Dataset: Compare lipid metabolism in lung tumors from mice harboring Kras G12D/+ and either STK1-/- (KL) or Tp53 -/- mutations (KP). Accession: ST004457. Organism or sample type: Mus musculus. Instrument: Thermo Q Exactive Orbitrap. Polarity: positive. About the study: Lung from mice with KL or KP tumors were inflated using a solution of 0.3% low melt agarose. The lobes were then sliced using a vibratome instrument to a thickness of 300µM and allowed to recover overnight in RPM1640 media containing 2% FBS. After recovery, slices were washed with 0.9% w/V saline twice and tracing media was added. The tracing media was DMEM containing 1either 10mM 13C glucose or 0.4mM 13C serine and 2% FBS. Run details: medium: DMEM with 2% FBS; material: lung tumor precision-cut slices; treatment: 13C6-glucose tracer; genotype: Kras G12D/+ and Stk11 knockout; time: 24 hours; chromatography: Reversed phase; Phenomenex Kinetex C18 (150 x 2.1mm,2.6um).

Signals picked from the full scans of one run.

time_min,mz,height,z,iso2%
11.63,1447.047,1.3e6,1,-
11.63,720.495,7.3e6,1,-
11.63,714.542,4.0e6,-,-
11.63,738.540,3.8e6,1,-
11.63,771.563,3.3e6,1,-
11.63,1444.035,3.1e6,1,-
11.63,1470.088,2.8e6,1,-
11.63,1434.050,1.6e6,1,-
11.63,1494.053,1.6e6,-,-
11.63,1454.096,1.5e6,-,-
11.63,1370.022,1.3e6,-,-
11.63,762.571,9.8e5,-,-
11.63,932.621,9.4e5,-,-
11.64,1512.098,8.3e6,1,-
11.64,1450.082,4.8e6,1,42
11.64,747.562,4.8e6,1,-
11.64,880.584,2.6e6,-,-
11.64,1483.092,2.6e6,1,-
11.64,610.567,2.0e6,-,-
11.64,655.565,1.8e6,-,-
11.64,1426.026,1.7e6,1,-
11.64,742.519,1.4e6,-,-
11.64,915.594,1.1e6,-,-
11.64,771.603,9.7e5,-,-
11.64,618.593,9.3e5,-,-
11.65,794.589,7.1e6,1,-
11.65,664.490,7.0e6,1,-
11.65,608.560,5.5e6,1,-
11.65,678.542,5.4e6,1,-
11.65,788.521,5.2e6,1,-
11.65,777.563,4.3e6,1,-
11.65,814.558,3.4e6,1,-
11.65,704.522,3.3e6,-,-
11.65,823.747,3.0e6,1,-
11.65,766.594,2.2e6,1,-
11.65,736.583,2.0e6,-,-
11.65,667.500,1.7e6,1,-
11.65,791.531,1.6e6,-,-
11.65,800.610,1.5e6,-,-
11.65,773.610,1.1e6,-,-
11.65,839.561,1.1e6,-,-
11.66,729.590,1.1e7,1,-
11.66,1477.099,2.6e6,-,-
11.66,1496.114,2.1e6,-,-
11.66,1509.109,1.9e6,1,-
11.66,767.530,1.7e6,-,-
11.67,696.495,1.1e7,1,11
11.67,790.558,9.8e6,1,-
11.67,1447.114,7.3e6,1,-
11.67,525.536,4.7e6,1,-
11.67,543.547,3.5e6,1,-
11.67,818.568,2.1e6,-,-
11.67,1500.096,1.8e6,-,-
11.67,715.546,1.7e6,-,-
11.67,1542.126,1.6e6,-,-
11.67,1563.116,1.3e6,-,-
11.68,716.557,6.4e6,-,-
11.68,764.521,4.5e6,1,-
11.68,1435.121,4.3e6,1,-
11.68,1428.041,3.2e6,1,-
11.68,518.493,2.4e6,-,-
11.68,1471.194,1.4e6,-,-
11.68,672.495,1.3e6,-,-
11.69,755.629,5.4e6,1,-
11.69,754.625,4.0e6,-,-
11.69,761.650,3.1e6,1,63
11.69,758.640,3.0e6,-,-
11.69,1490.185,2.9e6,1,87
11.69,536.503,1.7e6,-,-
11.69,1471.053,9.3e5,-,-
11.70,739.575,9.8e6,-,-
11.70,759.643,4.6e6,-,-
11.71,1482.159,9.3e6,1,44
11.71,753.623,5.2e6,-,-
11.71,723.516,1.3e6,-,-
11.72,1471.122,1.1e7,-,-
11.72,757.635,5.4e6,-,-
11.72,1502.112,1.2e6,-,-
11.73,760.646,2.5e6,-,-
11.73,1522.106,2.0e6,1,-
11.74,742.272,2.0e6,-,-
11.75,1472.126,1.0e7,1,-
11.75,698.512,2.4e6,-,-
11.75,794.568,2.2e6,-,-
11.75,714.621,1.6e6,-,-
11.76,856.583,1.7e6,-,-
11.76,770.509,1.6e6,-,-
11.76,719.638,1.6e6,-,-
11.76,719.541,1.3e6,-,-
11.76,1498.119,2.6e6,1,-
11.76,790.574,2.3e6,1,-
11.76,715.623,2.3e6,1,89
11.76,717.561,2.1e6,-,-
11.76,711.609,1.3e6,-,-
11.77,770.569,3.1e6,-,-
11.77,713.617,2.6e6,-,-
11.77,723.023,2.3e6,-,-
11.77,742.278,1.9e6,-,-
11.77,703.549,1.7e6,-,-
11.77,746.510,1.1e6,-,-
11.78,693.516,6.4e6,1,-
11.78,823.747,1.8e6,-,-
11.78,549.487,1.7e6,-,-
11.78,870.753,1.4e6,-,-
11.79,873.764,2.9e6,1,-
11.79,812.542,2.2e6,-,-
11.79,948.782,1.4e6,-,-
11.80,717.590,5.7e6,1,-
11.80,704.559,4.3e6,-,-
11.80,840.573,1.9e6,-,-
11.80,822.600,1.8e6,-,-
11.80,1511.150,1.5e6,-,-
11.80,771.571,1.4e6,-,-
11.81,1512.099,1.1e7,1,-
11.81,823.625,8.2e6,1,25
11.81,816.601,7.4e6,-,-
11.81,815.598,7.3e6,-,-
11.81,1496.065,4.6e6,1,-
11.81,1549.158,4.6e6,-,-
11.81,814.594,4.3e6,-,-
11.81,1627.181,2.3e6,1,-
11.81,768.552,2.1e6,-,-
11.82,828.550,7.0e6,1,-
11.82,1624.169,2.6e6,1,-
11.82,836.542,1.3e6,-,-
11.83,764.558,8.5e6,1,-
11.83,729.583,3.5e6,-,-
11.83,944.769,1.8e6,-,-
11.83,730.587,4.2e6,-,-
11.83,731.590,4.0e6,-,-
11.83,727.576,2.9e6,-,-
11.83,737.610,2.1e6,1,81
11.83,736.607,1.9e6,-,-
11.83,1597.163,1.1e6,-,-
11.84,1489.102,5.1e6,-,-
11.84,728.580,3.3e6,-,-
11.84,801.632,2.5e6,-,-
11.84,1497.110,1.9e6,-,-
11.84,1573.093,1.9e6,1,-
11.84,1606.189,1.5e6,-,-
11.85,794.608,9.3e6,-,-
11.85,792.602,7.4e6,-,-
11.85,790.595,5.7e6,-,-
11.85,1575.166,3.4e6,-,-
11.85,1599.167,2.5e6,1,87
11.85,1570.085,2.2e6,1,-
11.85,1422.090,1.9e6,1,-
11.85,1487.147,1.4e6,1,-
11.85,741.623,1.3e6,-,-
11.85,773.552,1.2e6,-,-
11.85,1487.082,1.0e6,-,-
11.86,791.598,7.7e6,-,-
11.86,799.625,7.1e6,-,-
11.86,733.595,4.2e6,1,84
11.86,698.569,1.7e6,-,-
11.86,781.579,1.4e6,-,-
11.86,1484.068,1.1e6,-,-
11.87,1472.107,6.8e6,1,-
11.87,1554.177,5.9e6,1,98
11.87,1550.101,5.0e6,-,-
11.87,804.551,4.2e6,1,-
11.87,770.540,1.5e6,-,-
11.87,1410.085,1.3e6,-,-
11.87,774.556,1.1e6,-,-
11.88,793.605,1.0e7,-,-
11.88,1546.084,7.0e6,1,-
11.88,1550.159,4.5e6,1,-
11.88,1576.171,3.5e6,1,101
11.88,700.575,1.9e6,-,-
11.88,696.562,1.6e6,-,-
11.88,776.562,1.4e6,-,-
11.88,1489.152,1.3e6,-,-
11.89,1448.106,1.1e7,1,-
11.89,777.565,2.5e6,-,-
11.89,800.629,2.3e6,-,-
11.89,779.573,2.2e6,-,-
11.89,866.626,1.9e6,-,-
11.89,1534.126,1.6e6,-,-
11.89,1456.138,1.6e6,-,-
11.90,768.602,1.1e7,-,-
11.90,1529.174,7.7e6,1,82
11.90,765.592,6.9e6,-,-
11.90,766.595,6.9e6,-,-
11.90,1552.171,6.9e6,1,-
11.90,1527.167,5.9e6,1,-
11.90,1558.191,4.1e6,1,32
11.90,1526.161,3.4e6,-,-
11.90,778.572,2.5e6,-,-
11.90,1480.074,2.1e6,1,-
11.90,1537.138,1.7e6,-,-
11.90,1459.148,1.2e6,1,-
11.91,749.553,2.7e6,-,-
11.91,775.559,1.9e6,-,-
11.91,1535.130,1.6e6,-,-
11.91,1509.117,1.5e6,1,-
11.92,753.566,5.8e6,-,-
11.92,1473.068,2.8e6,-,-
11.92,1512.144,1.9e6,1,-
11.92,1412.104,1.8e6,1,-
11.92,824.579,1.3e6,-,-
11.92,602.513,1.1e6,-,-
11.93,764.588,8.8e6,-,-
11.93,835.594,7.6e6,1,-
11.93,842.626,6.5e6,1,18
11.93,751.560,4.5e6,-,-
11.93,752.562,3.5e6,-,-
11.93,781.556,3.4e6,-,-
11.93,1432.074,2.7e6,1,56
11.93,750.557,2.3e6,-,-
11.93,756.577,2.2e6,-,-
11.93,707.609,2.0e6,1,73
11.93,1504.035,1.7e6,1,-
11.93,1457.142,1.6e6,1,-
11.93,1383.098,1.1e6,-,-
11.93,717.643,9.8e5,-,-
11.94,1474.081,9.8e6,1,42
11.94,1480.036,5.3e6,1,51
11.94,1456.036,5.0e6,1,43
11.94,599.503,4.1e6,1,-
11.94,575.503,3.8e6,1,-
11.94,728.562,3.2e6,-,-
11.94,772.528,2.8e6,1,-
11.94,757.580,2.3e6,-,-
11.94,1536.131,2.0e6,-,-
11.94,764.558,1.7e6,-,-
11.95,698.579,6.3e6,1,-
11.95,704.598,6.3e6,1,-
11.95,1424.105,5.8e6,1,-
11.95,1384.110,4.3e6,1,35
11.95,727.558,3.8e6,-,-
11.95,800.579,3.5e6,1,-
11.95,1459.046,3.4e6,1,55
11.95,1455.139,2.6e6,-,-
11.95,1448.065,2.4e6,1,-
11.95,1408.072,2.3e6,1,-
11.95,1572.099,2.1e6,-,-
11.95,738.505,1.7e6,-,-
11.95,882.600,1.6e6,-,-
11.95,1508.055,1.3e6,-,-
11.95,1411.089,1.0e6,-,-
11.95,780.574,9.2e5,-,-
11.96,648.496,7.4e6,1,-
11.96,700.586,7.2e6,1,96
11.96,755.575,6.2e6,-,-
11.96,703.595,5.2e6,-,-
11.96,729.566,4.7e6,1,95
11.96,710.512,3.3e6,1,-
11.96,1472.065,3.2e6,-,-
11.96,840.574,2.3e6,-,-
11.96,1432.036,1.9e6,1,-
11.96,713.561,1.6e6,-,-
11.96,723.546,1.4e6,-,-
11.96,1435.046,1.2e6,-,-
11.96,1463.085,9.3e5,-,-
11.97,1548.098,4.8e6,1,-
11.97,748.548,1.5e6,-,-
11.97,836.543,1.4e6,-,-
11.97,762.504,1.3e6,-,-
11.97,828.551,1.0e6,-,-
11.97,793.547,9.1e6,1,16
11.97,754.573,7.8e6,-,-
11.97,1507.136,4.2e6,-,-
11.97,704.578,4.1e6,-,-
11.97,698.511,3.2e6,1,-
11.97,821.628,2.8e6,-,-
11.97,754.536,2.6e6,-,-
11.97,725.552,2.4e6,1,-
11.97,770.569,1.8e6,-,-
11.97,817.614,1.5e6,1,-
11.98,1504.131,9.8e6,-,-
11.98,1593.160,9.8e6,1,48
11.98,718.563,6.4e6,-,-
11.98,830.567,2.4e6,1,-
11.98,727.537,2.2e6,-,-
11.98,757.606,2.1e6,-,-
11.98,825.641,1.7e6,-,-
11.98,1511.168,1.6e6,-,-
11.98,714.541,1.6e6,-,-
11.98,1398.090,1.4e6,-,-
11.98,859.653,1.2e6,-,-
11.98,1485.153,1.1e6,-,-
11.98,1534.070,1.1e6,-,-
11.98,1423.094,1.0e6,-,-
11.98,1530.052,9.3e5,-,-
11.99,1528.129,6.0e6,1,-
11.99,790.558,5.6e6,-,-
11.99,1554.146,5.5e6,1,55
11.99,742.573,4.9e6,1,-
11.99,1616.160,4.7e6,1,56
11.99,1438.121,3.3e6,1,56
11.99,1572.170,2.9e6,-,-
11.99,650.511,2.2e6,1,-
11.99,1574.109,2.0e6,1,59
11.99,1462.080,1.8e6,-,-
11.99,1486.081,1.6e6,1,-
11.99,820.625,1.5e6,-,-
12.00,730.538,2.6e6,-,-
12.00,1408.111,2.5e6,1,-
12.00,715.568,2.1e6,-,-
12.00,712.528,1.7e6,-,-
12.00,755.599,1.6e6,-,-
12.00,1506.050,1.5e6,1,-
12.00,756.603,1.4e6,-,-
12.00,760.613,1.2e6,-,-
12.00,1536.179,9.4e5,-,-
12.01,1551.111,4.0e6,1,73
12.01,1498.124,3.9e6,1,-
12.01,755.539,1.3e6,-,-
12.01,720.608,1.2e6,-,-
12.01,605.550,1.1e6,-,-
12.01,700.527,1.0e6,-,-
12.01,626.522,1.0e6,-,-
12.01,1436.102,9.7e5,-,-
12.02,873.764,1.1e7,1,23
12.02,1462.121,3.5e6,1,-
12.02,812.543,2.4e6,1,24
12.02,522.597,2.1e6,1,-
12.02,1512.097,1.7e6,1,-
12.02,923.779,1.6e6,1,-
12.02,625.518,1.5e6,-,-
12.02,1509.065,1.4e6,-,-
12.02,754.596,1.4e6,-,-
12.02,763.625,1.3e6,-,-
12.02,711.556,1.2e6,-,-
12.03,745.548,7.2e6,-,-
12.03,704.522,4.4e6,1,-
12.03,780.590,2.2e6,1,-
12.03,1432.110,2.2e6,1,-
12.03,1410.125,1.9e6,1,-
12.03,738.540,1.6e6,-,-
12.03,849.764,1.5e6,-,-
12.03,731.542,1.4e6,-,-
12.03,1533.067,1.4e6,-,-
12.03,750.542,1.3e6,-,-
12.03,601.519,1.2e6,-,-
12.03,823.748,1.1e6,-,-
12.03,841.578,9.6e5,-,-
12.03,788.543,9.6e5,-,-
12.04,944.770,1.1e7,1,34
12.04,796.584,9.9e6,1,23
12.04,870.754,9.1e6,1,25
12.04,1477.137,7.9e6,1,-
12.04,1434.125,5.9e6,1,-
12.04,858.600,3.5e6,1,34
12.04,740.555,2.8e6,-,-
12.04,1458.089,2.7e6,-,-
12.04,1522.119,1.8e6,1,-
12.04,1456.076,1.7e6,1,-
12.04,1461.105,1.5e6,-,-
12.04,868.642,1.3e6,-,-
12.04,705.561,1.2e6,-,-
12.04,772.584,1.0e7,1,15
12.04,789.601,9.7e6,-,-
12.04,834.601,8.2e6,1,-
12.04,1436.140,8.2e6,1,40
12.04,714.618,5.9e6,1,-
12.04,837.610,4.1e6,1,26
12.04,1464.138,4.0e6,1,-
12.04,797.628,2.6e6,-,-
12.04,741.559,2.3e6,-,-
12.04,730.615,1.9e6,-,-
12.04,1536.133,1.8e6,-,-
12.04,729.613,1.7e6,-,-
12.04,774.543,1.7e6,-,-
12.04,920.769,1.7e6,-,-
12.04,728.609,1.6e6,-,-
12.04,861.610,1.5e6,-,-
12.04,726.603,1.5e6,-,-
12.04,727.606,1.3e6,-,-
12.04,1441.046,1.3e6,-,-
12.04,812.654,1.2e6,-,-
12.04,846.753,1.1e6,-,-
12.04,657.235,1.0e6,-,-
12.05,1508.140,7.0e6,1,28
12.05,1481.131,5.4e6,-,-
12.05,1574.148,3.2e6,1,61
12.05,1505.168,2.9e6,-,-
12.05,1548.135,1.9e6,1,-
12.05,801.642,1.6e6,-,-
12.05,1392.079,1.6e6,-,-
12.05,795.621,1.4e6,-,-
12.06,1426.117,2.7e6,1,59
12.06,775.595,1.5e6,-,-
12.06,769.591,1.4e6,-,-
12.07,538.519,9.8e6,1,12
12.07,756.550,8.3e6,1,-
12.07,1408.073,5.7e6,1,39
12.07,1465.173,5.2e6,1,55
12.07,1476.096,3.3e6,1,-
12.07,1440.099,2.6e6,1,58
12.07,706.574,1.9e6,-,-
12.07,1532.193,1.8e6,1,83
12.07,1450.079,9.8e5,-,-
12.08,765.673,8.2e6,-,-
12.09,1507.260,1.6e6,-,-
12.10,744.327,1.5e6,-,-
12.10,724.999,1.5e6,-,-
12.12,1504.251,2.6e6,1,77
12.13,1498.230,1.1e7,1,-
12.13,768.578,6.8e6,-,-
